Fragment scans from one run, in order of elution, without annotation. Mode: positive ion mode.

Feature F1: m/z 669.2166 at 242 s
{59.062 18, 195.034 8, 608.990 4, 669.224 100}

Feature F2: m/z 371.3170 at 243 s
{59.064 100, 60.063 7, 101.061 14, 116.968 52, 129.055 15, 147.066 9, 195.035 74, 232.985 15, 266.997 9, 268.261 34, 268.946 13, 293.002 22, 310.997 26, 311.017 6, 312.323 45, 326.343 14, 328.997 17, 329.019 6, 353.045 13, 354.207 5, 354.306 9, 354.368 11, 355.080 6}

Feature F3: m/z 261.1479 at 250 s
{98.976 100, 99.979 37, 140.002 34, 141.002 21, 141.044 19, 142.036 8, 158.999 53, 159.031 13, 159.999 14, 160.017 9, 160.033 16, 180.985 10, 261.148 17}

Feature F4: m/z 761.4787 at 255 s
{179.106 4, 219.174 95, 744.453 10, 761.481 100}

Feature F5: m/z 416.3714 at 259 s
{95.086 7, 100.054 7, 199.065 42, 371.301 18, 381.308 13, 399.217 34, 399.255 100, 399.324 14, 399.344 16, 416.374 96}

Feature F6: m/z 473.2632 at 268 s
{59.063 14, 116.967 1, 195.037 11, 237.082 3, 279.094 13, 293.003 2, 413.274 2, 473.264 100}

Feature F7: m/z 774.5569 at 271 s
{184.073 21, 756.555 37, 774.559 100}

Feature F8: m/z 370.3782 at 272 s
{59.062 69, 95.090 4, 101.059 5, 310.979 5, 312.323 14, 324.324 15, 325.277 5, 325.328 100, 335.334 6, 352.316 4, 353.145 4, 353.241 9, 353.269 6, 353.301 23, 353.345 13}

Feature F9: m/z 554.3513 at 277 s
{217.017 100, 223.062 7, 371.100 23, 436.303 13, 554.351 28}

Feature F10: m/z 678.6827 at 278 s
{184.076 7, 191.178 7, 323.314 7, 338.339 43, 338.360 7, 339.343 92, 340.346 100, 341.091 33, 341.117 7, 341.354 28, 618.435 10, 661.443 13, 678.674 56}

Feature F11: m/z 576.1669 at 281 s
{299.024 7, 315.060 8, 423.016 5, 463.047 43, 479.076 100, 497.092 7, 520.104 90, 535.138 6, 541.447 5, 559.333 4, 559.362 5, 559.469 7, 576.167 77}

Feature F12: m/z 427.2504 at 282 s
{164.983 9, 178.969 2, 179.000 12, 180.980 7, 182.972 2, 194.994 1, 197.013 3, 247.063 11, 261.078 6, 263.051 1, 324.329 2, 347.150 4, 427.251 100}

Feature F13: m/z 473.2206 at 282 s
{147.020 15, 147.117 5, 165.031 5, 229.000 6, 305.033 6, 361.097 13, 417.158 100, 473.220 36}

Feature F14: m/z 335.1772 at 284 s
{149.136 9, 223.046 7, 243.162 8, 243.177 4, 256.957 4, 271.213 8, 279.116 31, 281.125 4, 318.229 13, 335.182 100}

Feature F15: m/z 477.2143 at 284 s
{213.164 6, 215.143 12, 223.052 15, 243.173 5, 271.205 20, 279.113 28, 305.034 15, 335.175 60, 361.095 38, 417.158 100}

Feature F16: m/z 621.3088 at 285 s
{215.142 2, 223.051 8, 271.205 5, 279.113 8, 335.176 8, 397.058 2, 433.151 3, 453.120 13, 509.182 42, 565.245 26, 621.306 100}

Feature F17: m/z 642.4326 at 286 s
{453.122 7, 509.184 9, 512.191 9, 513.193 11, 568.251 6, 569.258 12, 621.310 9, 625.318 100}

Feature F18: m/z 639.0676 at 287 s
{223.051 7, 271.205 4, 272.209 4, 279.114 7, 280.117 4, 335.177 7, 336.180 7, 453.121 9, 454.125 10, 509.184 27, 510.187 32, 565.247 13, 566.249 35, 621.308 29, 622.310 100}

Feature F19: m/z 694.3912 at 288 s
{74.098 7, 184.073 6, 509.181 15, 565.248 9, 579.533 27, 621.308 100, 694.393 75}

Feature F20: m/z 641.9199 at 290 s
{455.122 5, 511.185 9, 512.191 17, 568.254 15, 624.317 100, 625.319 23}

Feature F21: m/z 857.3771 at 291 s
{195.035 25, 237.083 100, 857.380 66}

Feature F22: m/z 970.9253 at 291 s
{333.296 5, 509.178 17, 565.249 12, 621.308 100, 638.323 20, 638.351 12, 643.279 5, 660.396 8, 683.213 9, 683.224 11, 683.250 5, 776.588 5, 970.916 6}

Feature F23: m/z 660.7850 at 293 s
{100.114 3, 184.074 19, 223.048 8, 271.204 3, 279.119 11, 335.176 3, 453.117 5, 454.131 5, 483.364 8, 509.181 21, 510.185 9, 511.192 16, 518.760 3, 565.230 10, 565.254 14, 567.255 9, 571.095 3, 599.420 9, 600.440 38, 600.471 15, 621.301 25, 621.322 8, 623.298 8, 623.324 3, 624.241 9, 625.444 18, 625.494 11, 627.166 11, 643.409 7, 643.449 5, 643.468 15, 652.248 11, 652.275 52, 652.759 5, 658.665 4, 660.783 100}

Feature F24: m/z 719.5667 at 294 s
{184.073 42, 465.341 7, 701.553 4, 719.566 100}

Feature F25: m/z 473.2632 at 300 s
{59.062 16, 116.971 3, 195.036 11, 417.160 13, 417.173 4, 473.261 100}

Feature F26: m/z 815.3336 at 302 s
{116.968 6, 195.036 95, 219.174 8, 815.337 100}

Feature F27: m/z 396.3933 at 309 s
{59.063 100, 101.061 15, 113.134 4, 149.023 71, 249.075 12, 261.149 10, 379.210 37, 379.245 7, 379.313 5, 396.395 50}

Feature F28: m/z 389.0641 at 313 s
{116.968 26, 195.036 100, 371.054 19, 389.066 7}

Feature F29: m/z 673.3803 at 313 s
{59.064 28, 184.074 100}

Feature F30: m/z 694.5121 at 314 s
{184.072 2, 236.235 1, 252.237 1, 448.766 1, 474.471 5, 492.471 3, 579.524 7, 579.541 8, 619.209 2, 654.382 2, 664.970 5, 694.516 100}

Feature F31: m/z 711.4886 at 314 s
{59.062 7, 59.068 3, 711.479 43, 711.497 100}

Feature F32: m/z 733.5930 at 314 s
{184.074 37, 675.537 100, 733.590 14}

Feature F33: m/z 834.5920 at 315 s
{236.237 13, 264.270 11, 474.468 12, 492.476 81, 510.481 14, 654.527 4, 774.488 4, 774.523 10, 776.543 4, 816.575 83, 834.588 100}

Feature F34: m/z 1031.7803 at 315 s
{694.499 15, 697.492 8, 697.534 4, 713.482 10, 786.025 3, 1031.773 100}

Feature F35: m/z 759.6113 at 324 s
{184.073 31, 701.554 100}

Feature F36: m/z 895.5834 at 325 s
{184.073 18, 701.555 100, 895.584 13}

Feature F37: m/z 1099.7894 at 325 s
{184.070 3, 540.459 5, 664.470 16, 680.394 4, 709.446 3, 723.536 58, 724.530 14, 739.478 4, 1068.794 4, 1099.787 100}

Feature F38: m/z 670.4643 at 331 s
{119.086 19, 413.322 6, 519.368 4, 533.379 7, 653.436 100, 670.462 37}

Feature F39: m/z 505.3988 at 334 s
{59.063 76, 470.374 12, 505.398 100}

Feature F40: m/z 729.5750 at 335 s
{184.074 37, 185.077 9, 186.079 3, 670.439 7, 711.556 2, 729.575 100}

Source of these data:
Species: Homo sapiens
Method: positive mode
Clinical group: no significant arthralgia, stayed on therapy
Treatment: aromatase inhibitor therapy
Time: 3 months
Material: serum
Data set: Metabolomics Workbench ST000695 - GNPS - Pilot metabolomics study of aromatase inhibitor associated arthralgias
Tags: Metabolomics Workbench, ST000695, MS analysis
